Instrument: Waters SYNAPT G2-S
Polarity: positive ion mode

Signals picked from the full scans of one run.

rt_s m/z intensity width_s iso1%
872 126.095 8.9e2 9 -
873 301.073 9.8e2 11 -
873 773.541 6.3e2 10 79
874 177.107 8.1e2 8 -
874 338.341 4.3e3 6 26
875 243.880 7.8e2 5 -
876 124.957 7.0e3 4 -
876 250.859 5.1e3 4 -
876 252.854 3.9e3 4 -
876 216.908 1.6e3 4 -
876 99.960 1.5e3 4 -
876 254.851 1.4e3 4 -
876 222.863 1.3e3 4 -
876 247.862 9.6e2 4 -
876 143.974 8.9e2 4 -
876 90.499 8.5e2 4 -
876 167.980 7.6e2 4 -
876 97.945 7.6e2 5 -
876 182.955 6.6e2 9 -
877 98.953 3.3e4 4 -
877 214.912 2.9e4 4 -
877 139.981 2.0e4 4 6
877 100.949 1.2e4 4 5
877 232.885 9.5e3 4 -
877 344.875 3.7e3 3 -
877 234.881 3.6e3 4 -
877 188.894 3.0e3 4 -
877 170.921 2.7e3 3 -
877 126.952 2.6e3 4 9
877 229.889 2.3e3 3 -
877 115.956 2.2e3 6 -
877 165.984 2.0e3 6 -
877 198.934 2.0e3 4 -
877 218.905 1.6e3 4 -
877 362.849 1.4e3 3 -
877 492.813 1.4e3 3 -
877 190.890 1.3e3 4 -
877 140.910 1.2e3 3 -
877 158.883 1.2e3 3 -
877 224.859 9.1e2 4 -
877 117.952 9.1e2 6 -
877 380.822 8.2e2 4 -
877 186.916 7.9e2 5 -
877 158.920 7.9e2 3 -
877 382.819 6.2e2 4 -
877 99.504 6.2e2 8 -
878 84.952 7.9e3 6 -
878 230.885 1.3e3 7 -
878 140.982 6.9e2 6 -
879 184.878 1.5e3 5 13
879 125.978 1.3e3 5 -
879 156.883 1.1e3 5 -
879 192.934 6.2e2 4 -
882 137.957 7.7e2 12 -
883 122.956 7.5e2 15 -
889 101.942 1.1e3 3 -
891 131.922 1.1e3 7 -
892 101.942 1.1e3 8 -
